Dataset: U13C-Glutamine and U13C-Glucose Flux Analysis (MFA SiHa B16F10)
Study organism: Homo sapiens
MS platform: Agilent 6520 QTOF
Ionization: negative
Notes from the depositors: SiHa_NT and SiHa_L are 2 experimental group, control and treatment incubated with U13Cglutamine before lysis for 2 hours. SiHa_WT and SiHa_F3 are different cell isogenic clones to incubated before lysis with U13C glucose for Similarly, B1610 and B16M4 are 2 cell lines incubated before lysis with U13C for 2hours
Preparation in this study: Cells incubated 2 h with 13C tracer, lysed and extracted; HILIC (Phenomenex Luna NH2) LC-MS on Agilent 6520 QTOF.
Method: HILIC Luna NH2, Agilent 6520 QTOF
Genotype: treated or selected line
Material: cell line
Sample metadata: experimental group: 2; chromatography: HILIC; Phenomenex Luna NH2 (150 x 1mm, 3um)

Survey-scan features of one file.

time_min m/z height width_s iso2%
0.99 289.059 3.2e3 39 -
1.42 289.058 3.3e3 43 -
1.57 263.007 3.4e3 40 -
1.89 325.023 3.6e3 24 -
1.92 249.038 3.3e3 15 -
1.94 247.042 7.4e3 27 -
1.94 286.912 6.7e3 20 -
1.96 232.925 1.8e4 23 -
1.99 210.930 3.3e3 25 -
2.19 186.973 7.3e3 31 -
2.31 205.159 6.5e3 28 -
2.36 445.185 2.3e4 24 7
2.36 473.218 1.3e4 26 -
2.44 389.307 3.4e3 13 -
2.46 599.231 6.8e3 14 26
2.47 701.587 4.0e3 14 31
2.49 59.015 1.0e4 34 -
2.49 641.571 4.2e3 12 36
2.51 405.155 1.8e4 14 13
2.51 313.078 1.0e4 10 17
2.51 93.035 4.0e3 12 -
2.51 465.160 3.4e3 14 -
2.51 551.344 3.3e3 11 34
2.52 239.059 1.3e4 11 -
2.52 223.037 1.2e4 8 -
2.52 165.041 1.1e4 11 -
2.52 292.890 8.0e3 5 -
2.52 232.924 7.7e3 6 -
2.52 441.132 6.2e3 15 56
2.54 211.080 7.1e3 11 -
2.54 331.267 6.9e3 13 -
2.54 285.099 5.4e3 90 17
2.54 310.901 3.3e3 5 -
2.56 233.154 4.6e3 10 -
2.56 235.180 3.5e3 10 -
2.57 119.036 2.4e4 432 -
2.57 996.010 1.3e4 25 6
2.57 965.999 9.3e3 26 16
2.59 264.160 2.0e4 12 -
2.61 391.288 1.1e4 25 10
2.71 336.898 3.5e3 34 -
2.72 388.155 1.7e4 16 6
2.79 245.077 4.0e3 44 -
2.82 367.027 5.7e3 100 -
2.84 283.034 3.6e3 33 -
2.92 865.502 1.4e4 17 -
2.92 868.516 6.7e3 18 -
2.92 734.552 4.3e3 21 -
2.96 867.514 7.2e3 18 -
2.96 735.538 4.3e3 22 -
2.97 733.549 9.5e3 19 -
2.97 871.526 3.9e3 17 -
2.99 421.226 5.0e4 15 10
2.99 759.565 1.8e4 21 -
3.02 465.303 5.1e4 17 11
3.02 614.453 3.2e3 21 -
3.09 293.178 5.3e3 17 -
3.09 762.555 3.3e3 16 -
3.12 822.531 5.8e3 22 -
3.12 464.312 3.5e3 13 -
3.14 819.518 1.3e4 19 -
3.14 339.199 5.8e3 18 12
3.16 492.344 5.5e3 18 -
3.21 747.562 7.6e3 21 -
3.21 823.535 3.3e3 28 -
3.22 265.147 1.6e4 16 -
3.24 325.184 1.7e4 15 9
3.24 283.031 3.6e3 23 -
3.29 221.052 3.6e4 100 -
3.29 311.168 1.8e4 16 8
3.31 373.125 3.3e4 74 -
3.32 748.563 5.0e3 17 -
3.37 223.050 1.3e4 102 -
3.37 372.127 1.0e4 73 -
3.37 367.103 5.0e3 89 -
3.39 297.153 7.2e3 16 -
3.41 223.096 5.0e3 11 -
3.44 761.580 5.1e4 27 32
3.46 289.051 1.1e4 114 -
3.47 687.543 5.4e3 25 -
3.49 745.502 7.6e3 19 -
3.51 209.084 1.7e4 18 -
3.51 719.486 9.1e3 19 -
3.51 616.470 6.9e3 25 15
3.51 737.530 3.2e3 25 -
3.52 725.509 3.8e3 32 -
3.59 327.232 5.9e3 19 -
3.59 736.504 3.2e3 40 -
3.61 207.136 4.4e3 19 -
3.69 832.652 5.5e3 24 25
3.71 283.264 5.7e4 20 4
3.72 281.248 3.1e4 20 -
3.74 722.501 7.7e3 41 48
3.76 747.518 7.0e4 23 22
3.76 773.533 3.4e4 25 -
3.76 751.530 2.9e4 25 -
3.76 776.546 2.6e4 26 -
3.76 759.556 6.8e3 25 -
3.76 269.247 3.8e3 15 -
3.79 241.073 6.7e3 20 -
3.81 750.528 5.5e4 24 -
3.81 753.537 3.1e4 24 41
3.81 721.501 1.6e4 32 -
3.81 777.549 1.2e4 26 83
3.81 756.547 1.1e4 24 -
3.81 757.550 9.1e3 25 -
3.81 758.554 7.9e3 24 -
3.81 279.233 5.4e3 21 -
3.82 752.534 1.7e4 25 -
3.82 187.007 7.9e3 16 -
3.84 253.217 9.2e3 23 -
3.84 212.087 3.9e3 50 -
3.86 255.233 7.1e4 21 -
3.86 283.163 5.7e3 38 -
3.87 241.217 5.0e3 23 -
3.89 89.040 4.8e3 48 -
3.94 565.228 5.5e3 65 -
3.94 374.135 4.2e3 74 -
3.94 132.092 3.9e3 48 -
3.96 304.052 4.7e3 53 -
3.97 315.167 9.5e3 45 -
3.99 130.087 5.5e5 49 -
3.99 316.170 1.6e5 46 4
3.99 379.145 6.2e4 68 -
3.99 378.146 2.2e4 70 -
3.99 705.508 5.1e3 25 -
3.99 764.558 3.3e3 9 -
4.01 380.159 3.6e3 65 -
4.02 375.140 8.2e3 66 -
4.04 118.041 1.6e4 81 -
4.04 181.071 1.2e4 76 -
4.06 61.021 1.2e4 72 -
4.06 227.201 1.1e4 26 -
4.06 74.025 5.4e3 64 -
4.06 136.052 3.6e3 51 -
4.06 707.520 3.3e3 24 -
4.07 881.520 3.2e3 23 -
4.09 381.159 7.2e3 67 -
4.09 559.209 3.5e3 66 -
4.11 187.091 1.3e4 73 -
4.11 342.159 6.7e3 73 -
4.11 762.528 4.6e3 5 -
4.12 883.534 2.2e4 22 -
4.14 92.035 2.7e4 61 -
4.14 269.210 4.5e3 21 -
4.16 857.518 1.5e4 22 -
4.16 184.073 5.7e3 46 -
4.17 123.048 1.5e4 49 -
4.17 149.054 6.3e3 59 -
4.21 860.531 1.0e4 21 -
4.21 720.497 9.6e3 26 -
4.21 243.063 6.0e3 56 -
4.22 185.076 8.8e4 50 -
4.22 310.150 3.0e4 51 -
4.22 167.065 1.0e4 50 -
4.22 909.550 1.0e4 21 -
4.22 859.531 9.7e3 20 -
4.24 833.518 6.7e3 18 -
4.24 301.152 6.6e3 39 -
4.24 869.556 6.1e3 22 75
4.26 843.547 3.5e3 26 -
4.26 895.582 3.4e3 29 -
4.27 302.155 9.9e4 41 -
4.27 911.563 1.3e4 22 42
4.27 311.154 4.8e3 52 -
4.29 861.546 1.1e4 46 -
4.29 891.571 7.7e3 29 64
4.29 269.147 7.4e3 44 -
4.29 105.038 5.5e3 58 -
4.31 885.550 1.1e5 23 32
4.31 914.574 5.1e3 25 39
4.31 837.538 4.7e3 39 -
4.32 211.078 4.9e3 129 -
4.36 199.169 4.7e3 29 -
4.37 836.534 8.2e3 41 -
4.39 775.548 1.1e4 32 -
4.41 293.176 5.0e3 30 -
4.44 118.073 4.9e3 35 -
4.44 88.041 3.9e3 95 -
4.51 838.543 7.4e3 43 -
4.52 290.041 3.9e3 56 -
4.54 835.533 1.2e4 40 -
4.56 599.232 4.0e3 66 -
4.57 271.101 1.2e4 51 -
4.57 255.132 9.4e3 40 -
4.59 465.171 5.4e3 56 -
4.59 406.156 5.3e3 70 -
4.64 839.547 4.0e3 42 -
4.66 116.072 5.0e5 62 -
4.69 296.134 5.2e4 50 -
4.71 117.075 3.3e4 61 -
4.72 840.560 3.3e3 57 -
4.76 328.144 6.4e3 51 -
4.79 318.117 3.9e3 21 -
4.82 405.154 1.5e4 95 -
4.82 373.167 8.2e3 28 -
4.86 171.138 4.8e3 41 -
4.86 790.555 4.3e3 42 -
4.96 157.123 2.0e4 37 -
4.96 350.154 1.8e4 33 -
4.96 303.136 4.7e3 25 -
4.99 746.512 1.1e4 39 -
4.99 387.169 3.2e3 14 -
5.01 221.051 7.8e3 24 -
5.01 316.127 6.9e3 6 -
5.01 819.582 3.3e3 44 50
5.04 772.528 5.0e3 36 -
5.04 816.574 4.3e3 40 -
5.09 164.071 3.2e5 41 -
5.09 764.523 6.2e3 65 -
5.09 334.127 4.4e3 30 -
5.09 351.145 3.3e3 10 -
5.11 389.163 5.2e3 29 -
5.11 376.155 4.8e3 23 -
5.12 147.045 1.9e4 40 -
5.12 866.577 1.1e4 39 -
5.12 869.588 3.3e3 44 -
5.14 165.074 3.3e4 40 -
5.14 328.116 7.8e3 5 -
5.17 863.565 2.9e4 37 -
5.17 867.580 6.1e3 38 -
5.17 390.160 5.3e3 36 -
5.17 373.159 5.2e3 5 -
5.17 765.527 3.4e3 61 -
5.19 166.076 3.6e3 39 -
5.19 310.138 3.5e3 9 -
5.21 344.134 3.5e4 43 -
5.21 192.049 7.7e3 35 -
5.21 384.149 3.7e3 35 -
5.22 865.571 8.5e3 38 -
5.22 376.151 4.6e3 25 -
5.24 203.082 9.3e4 35 -
5.26 383.145 1.7e4 34 -
5.29 204.084 1.3e4 35 -
5.29 387.167 4.1e3 38 -
5.31 421.174 8.3e3 42 -
5.31 345.136 7.0e3 35 -
5.32 333.092 7.2e3 38 -
5.32 498.288 3.6e3 35 -
5.34 215.032 1.4e4 49 -
5.34 149.047 3.5e3 57 -
5.34 289.089 3.4e3 13 -
5.36 221.012 8.3e3 37 -
5.36 366.113 4.7e3 48 -
5.37 460.184 7.7e3 37 -
5.37 323.107 4.9e3 48 -
5.41 328.109 1.2e4 37 -
5.41 343.089 5.9e3 73 -
5.42 307.112 5.8e4 58 9
5.42 148.043 4.2e4 53 -
5.42 722.512 2.6e4 41 16
5.44 129.055 3.0e4 45 -
5.44 367.105 1.0e4 39 -
5.44 283.030 5.6e3 99 -
5.44 229.134 4.6e3 53 -
5.47 217.029 4.8e3 52 -
5.47 240.080 3.5e3 82 -
5.49 749.530 1.0e4 66 -
5.49 161.045 8.2e3 90 -
5.52 179.056 1.7e5 86 -
5.54 171.103 1.0e4 57 -
5.54 751.538 4.7e3 59 -
5.54 725.522 3.5e3 47 20
5.56 239.076 3.3e4 87 -
5.57 359.119 6.9e3 69 -
5.57 239.023 4.6e3 73 -
5.66 748.527 2.0e4 63 -
5.69 221.013 9.9e3 38 -
5.69 201.037 3.4e3 46 -
5.71 61.989 5.7e3 42 -
5.74 114.056 7.5e3 61 -
5.79 370.107 1.3e4 42 13
6.01 774.545 4.4e3 64 -
6.01 852.607 3.7e3 44 -
6.19 221.011 4.0e3 6 -
6.37 599.317 4.4e3 47 -
6.39 242.079 1.8e4 99 -
6.39 321.107 3.7e3 79 -
6.42 256.095 3.9e3 81 -
6.44 319.126 1.0e4 91 -
6.44 352.083 5.8e3 84 -
6.46 316.116 3.0e4 92 -
6.46 174.015 3.8e3 80 -
6.46 173.957 3.5e3 183 -
6.47 318.099 8.9e3 86 -
6.51 171.006 1.2e4 85 -
6.51 790.540 6.8e3 39 -
6.52 441.133 3.7e3 62 -
6.52 353.146 3.5e3 90 -
6.56 245.090 5.6e3 91 -
6.57 317.120 4.4e3 114 -
6.59 792.565 5.3e3 69 -
6.62 247.042 3.3e3 41 -
6.66 130.052 6.1e3 87 -
6.66 389.126 4.2e3 51 -
6.84 371.059 8.4e3 30 8
6.89 154.946 1.7e4 190 -
6.89 821.595 8.7e3 59 47
6.96 572.480 6.0e3 43 54
6.97 465.171 3.4e3 30 -
6.99 136.936 4.6e3 150 -
7.01 818.591 1.5e4 58 51
7.07 716.523 4.8e3 44 -
7.16 207.069 1.8e4 357 -
7.16 232.924 3.4e3 116 -
7.17 285.099 6.5e3 265 -
7.17 292.891 3.2e3 103 -
7.22 766.538 1.5e4 42 18
7.22 742.538 5.3e3 55 -
7.26 405.155 1.2e4 69 20
7.26 437.168 7.6e3 50 -
7.27 599.232 3.4e3 64 -
7.29 465.171 3.7e3 40 -
7.31 242.175 3.7e3 22 -
7.36 834.528 3.4e4 24 -
7.39 192.066 1.6e4 17 -
7.39 193.054 4.2e3 182 -
7.42 836.542 3.7e4 34 -
7.44 844.602 3.9e3 67 -
7.46 810.527 7.3e3 34 -
7.54 176.040 1.1e4 36 -
7.67 193.053 3.5e3 69 -
7.69 202.048 5.3e3 59 -
7.76 182.071 3.8e3 41 -
7.77 190.053 6.0e3 19 -
7.79 786.528 3.3e4 24 -
7.79 763.522 6.2e3 24 -
7.79 392.137 5.6e3 51 -
7.79 192.062 4.3e3 16 -
7.81 760.512 2.9e4 25 -
7.81 383.121 5.9e3 42 -
7.81 840.560 4.2e3 58 -
7.82 180.065 2.8e5 46 -
7.84 812.543 1.6e4 29 -
7.86 166.016 6.4e3 19 -
7.86 146.026 5.6e3 26 -
7.87 178.049 1.7e4 20 -
7.87 838.555 1.6e4 56 -
7.87 163.039 7.1e3 51 -
7.89 152.001 7.8e3 18 7
7.89 762.519 5.8e3 25 -
7.89 764.526 3.2e3 25 -
7.96 327.062 6.3e3 27 -
8.04 774.530 8.2e3 38 -
8.06 124.006 1.5e5 30 5
8.06 249.023 5.5e3 16 -
8.09 271.002 6.3e3 25 -
8.22 750.542 6.4e3 63 22
8.32 814.556 6.0e3 61 -
8.34 788.543 6.9e4 54 18
8.34 776.557 3.7e3 88 -
8.81 442.133 3.5e3 76 -
8.86 118.049 6.5e4 68 -
8.86 74.024 9.1e3 64 -
8.99 443.130 5.4e3 69 -
9.04 441.131 1.1e4 72 -
9.06 325.030 5.3e3 64 48
9.07 247.039 2.2e4 63 -
9.07 261.055 6.0e3 57 -
9.09 249.036 8.7e3 65 -
9.09 367.242 4.9e3 65 -
9.09 780.566 4.5e3 56 -
9.11 345.088 4.9e3 61 -
9.11 274.050 4.6e3 59 -
9.14 175.084 3.3e3 17 -
9.27 131.081 1.6e4 33 -
9.27 330.917 5.6e3 36 -
9.27 215.032 3.4e3 28 -
9.29 312.906 3.6e3 22 -
9.30 174.087 2.3e4 31 -
9.30 258.919 1.1e4 29 -
9.30 145.061 6.5e3 28 23
9.30 221.051 6.4e3 36 -
9.32 221.110 3.9e3 33 -
9.34 955.971 2.7e4 45 33
9.34 208.933 4.9e3 33 -
9.39 219.078 1.0e4 9 -
9.39 216.067 7.1e3 9 -
9.40 202.052 3.4e3 15 -
9.42 205.062 4.2e3 14 -
9.44 274.045 3.3e3 11 -
9.45 190.051 5.4e4 8 -
9.45 186.044 4.8e3 9 -
9.47 193.061 3.7e4 8 -
9.47 187.041 2.2e4 9 -
9.47 189.053 1.6e4 9 -
9.47 192.063 1.1e4 10 -
9.49 224.021 7.0e3 13 -
9.49 291.995 5.6e3 12 14
9.49 227.031 4.8e3 13 -
9.49 288.985 4.4e3 12 -
9.52 273.984 8.1e3 18 11
9.54 181.049 5.2e3 15 -
9.55 270.975 6.6e3 17 -
9.55 272.986 3.4e3 15 -
9.64 271.098 3.9e3 159 -
9.70 524.299 4.5e3 16 -
9.72 189.041 5.2e3 14 -
9.94 322.077 2.7e4 21 8
9.94 254.080 1.2e4 21 -
